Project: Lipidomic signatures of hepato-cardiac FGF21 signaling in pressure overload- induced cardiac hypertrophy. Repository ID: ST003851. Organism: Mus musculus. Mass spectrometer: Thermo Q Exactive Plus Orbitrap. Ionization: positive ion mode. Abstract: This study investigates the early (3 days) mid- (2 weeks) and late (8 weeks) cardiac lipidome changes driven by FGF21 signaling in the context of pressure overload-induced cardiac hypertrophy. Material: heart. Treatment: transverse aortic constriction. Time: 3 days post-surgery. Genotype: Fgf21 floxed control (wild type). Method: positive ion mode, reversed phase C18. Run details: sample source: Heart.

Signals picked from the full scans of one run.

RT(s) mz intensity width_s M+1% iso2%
618 635.5393 1.5e6 11 54 12
618 526.2921 1.1e6 11 35 -
618 877.6781 1.0e6 13 48 -
618 508.2814 8.6e5 13 35 -
618 392.2916 3.6e5 10 - -
618 163.0751 2.6e5 196 - -
618 865.6691 2.6e5 11 - -
618 194.2634 1.9e5 9 - -
618 777.2619 1.4e5 7 - -
618 891.6937 1.2e5 13 - -
618 764.5595 1.1e5 16 - -
618 815.5167 8.8e4 14 - -
618 818.6369 8.8e4 37 - -
618 195.1377 8.1e4 96 - -
618 194.2609 7.7e4 10 - -
619 829.6780 4.0e5 11 58 -
619 1496.1391 3.2e5 11 75 41
619 385.2727 3.0e5 13 23 -
619 657.4495 2.1e5 17 37 -
619 832.6552 1.2e5 29 - -
619 198.5689 9.0e4 6 - -
619 509.3981 6.9e4 13 - -
620 224.1278 1.4e6 191 - -
620 552.5344 1.1e6 9 35 8
620 167.1541 6.2e5 298 - -
620 985.6691 2.3e5 8 95 -
620 758.5460 2.3e5 9 67 -
620 764.6161 2.0e5 13 35 -
620 703.5747 1.3e5 17 - -
620 298.1853 7.1e4 30 - -
621 864.6651 1.0e6 13 - -
621 534.5237 6.0e5 9 43 -
621 171.1852 4.7e5 4 - -
621 502.3155 1.6e5 75 - -
621 493.3377 1.2e5 10 79 -
621 710.5717 1.1e5 14 - -
621 639.6396 9.2e4 8 - -
621 870.6468 8.4e4 13 - -
621 393.2947 8.2e4 7 - -
621 747.5060 6.9e4 16 - -
622 870.6683 5.0e5 22 53 18
622 657.7834 2.3e5 12 - -
622 814.5143 1.6e5 17 - -
622 986.6714 1.3e5 13 - -
622 758.5294 7.3e4 8 - -
622 219.1375 7.0e4 12 - -
623 798.5401 1.6e6 30 48 13
623 508.8965 9.5e4 7 - -
623 372.2222 9.3e4 228 - -
624 225.1311 2.0e5 225 - -
624 816.5889 8.2e4 49 - -
625 540.5347 1.9e5 9 43 -
625 685.5604 8.7e4 10 - -
625 833.4770 7.8e4 23 - -
625 400.2687 7.5e4 52 - -
626 778.6429 1.4e5 14 54 -
627 1087.7373 5.8e5 10 72 28
627 957.6738 1.9e5 10 63 -
627 665.5504 1.7e5 11 63 -
627 1174.8428 1.4e5 9 66 -
628 893.6733 2.1e5 10 - -
628 638.6555 2.1e5 48 - -
628 1109.7193 1.4e5 10 88 -
628 584.5609 1.2e5 12 - -
628 1188.8579 7.5e4 7 97 -
628 1146.8118 7.3e4 5 - -
629 907.6894 1.2e5 10 64 -
629 1145.7904 1.0e5 8 54 -
629 844.5239 6.9e4 7 - -
630 828.5505 7.6e5 11 49 11
630 171.1853 5.6e5 243 - -
630 832.6202 8.2e4 15 - -
631 1237.8137 1.4e5 9 70 -
631 596.6087 7.8e4 38 - -
632 842.6037 7.7e4 22 65 -
633 742.5734 3.0e5 22 42 -
633 882.6686 2.8e5 12 48 -
633 832.5845 1.7e5 45 - -
633 868.6529 8.9e4 23 - -
634 850.5325 7.0e4 11 - -
634 862.5734 7.0e4 13 - -
635 846.5974 4.9e5 14 52 -
635 195.1224 1.5e5 20 - -
635 714.6033 7.6e4 7 - -
636 686.5721 9.7e5 11 42 9
636 700.5876 4.6e5 10 50 11
636 313.2731 2.8e5 12 21 -
636 804.6597 2.3e5 23 45 -
636 685.5511 1.4e5 6 46 -
636 820.5229 1.2e5 22 - -
636 641.5141 1.2e5 10 55 -
637 663.4959 1.2e6 9 44 10
637 679.4698 3.6e5 10 - -
637 742.6349 1.7e5 10 52 -
637 728.6192 8.2e4 9 - -
639 856.5819 1.8e5 27 53 -
639 768.6348 1.8e5 14 53 -
639 706.5383 1.0e5 12 - -
640 768.5884 6.7e5 22 43 -
640 606.6710 7.2e4 12 - -
641 676.5280 6.7e5 11 36 9
641 195.1225 1.5e5 6 - -
641 851.6167 8.7e4 20 - -
642 741.5553 3.3e5 10 39 25
642 872.6138 1.3e5 14 65 -
643 660.5575 2.6e5 8 46 -
643 371.2801 1.6e5 9 45 -
643 225.2088 1.2e5 21 - -
644 665.5120 7.7e4 6 - -
645 473.2643 9.1e4 42 - -
646 211.1933 9.3e4 21 - -
646 764.5597 7.3e4 14 - -
647 754.5754 6.2e5 13 47 13
647 362.2165 1.0e5 84 - -
648 784.5760 1.3e5 8 - -
648 822.5390 8.9e4 10 53 -
649 800.5572 6.9e5 10 52 -
649 804.5523 1.1e5 13 - -
649 865.6787 9.1e4 11 58 -
649 420.2585 8.0e4 54 - -
649 828.5898 7.5e4 12 60 -
650 578.5507 2.5e5 10 36 -
650 560.5400 1.2e5 12 37 -
650 885.6172 7.9e4 15 - -
650 865.6443 6.9e4 8 - -
651 705.4857 3.2e5 13 49 22
651 195.1225 1.6e5 10 - -
651 740.6192 9.2e4 12 - -
652 689.5118 9.7e5 12 45 11
652 164.1432 4.5e5 152 - -
652 711.5672 3.0e5 11 43 -
652 768.6507 2.0e5 11 51 -
652 804.5906 1.6e5 15 55 -
652 754.6343 1.1e5 10 - -
653 726.6032 5.5e5 11 55 14
653 851.4869 9.8e4 13 - -
654 712.5875 8.8e5 12 46 13
654 747.6375 2.3e5 12 46 -
654 339.2887 2.0e5 13 24 -
654 178.1224 1.9e5 186 - -
654 667.5296 9.7e4 13 47 -
655 792.5378 9.5e4 4 - -
655 793.5408 7.8e4 7 - -
656 194.1174 4.7e5 259 - -
656 881.6736 3.7e5 11 54 18
657 816.5503 1.7e6 15 50 13
657 895.6897 2.1e5 12 - -
657 1496.1033 2.0e5 9 75 28
657 838.5328 1.6e5 16 59 -
657 832.5262 1.3e5 13 69 -
657 690.5801 8.5e4 34 - -
657 561.5238 7.5e4 8 - -
657 422.2742 7.2e4 47 - -
658 654.5545 1.3e5 14 - -
658 789.6486 9.6e4 13 - -
658 942.6578 9.2e4 9 66 -
658 852.6197 8.4e4 12 - -
659 732.5543 3.4e5 22 47 -
659 830.6642 1.4e5 9 63 -
659 781.5946 1.2e5 11 - -
660 724.5250 3.9e5 13 35 -
660 390.2479 1.1e5 55 - -
660 1472.1032 7.6e4 8 85 -
660 629.5502 6.8e4 9 - -
661 857.6750 1.2e5 12 - -
661 832.6205 9.8e4 17 63 -
661 420.2949 8.1e4 77 - -
661 490.3370 7.8e4 83 - -
661 402.2480 6.9e4 55 - -
661 738.5859 5.1e5 9 55 -
662 822.6365 1.6e6 19 54 14
662 820.5852 5.1e5 24 53 -
662 748.5651 3.1e5 14 49 -
662 364.2322 1.1e5 56 - -
662 448.2899 8.4e4 114 - -
663 822.5985 3.4e5 16 48 -
663 858.6690 2.5e5 17 52 -
663 352.2323 9.6e4 52 - -
664 1454.0933 9.7e4 9 79 -
665 652.5511 7.2e5 10 43 -
665 434.2743 7.1e4 55 - -
665 434.3107 7.0e4 82 - -
666 774.5402 1.5e6 10 46 -
666 839.6630 2.0e5 7 61 -
666 611.5394 1.3e5 12 50 -
666 796.5233 1.3e5 10 48 -
666 790.5151 8.4e4 8 - -
666 809.4775 7.5e4 8 - -
668 460.2683 1.1e5 55 - -
669 853.6783 2.0e5 11 56 -
669 502.2923 1.2e5 12 - -
669 484.2817 1.1e5 12 - -
670 184.0731 1.0e6 5 - -
670 860.6138 3.2e5 13 55 -
670 848.6497 8.4e4 25 - -
671 896.6843 4.2e5 15 51 -
671 766.6107 2.3e5 34 52 -
671 835.5875 1.5e5 29 - -
671 300.2011 1.6e5 285 - -
671 815.6245 7.8e4 13 - -
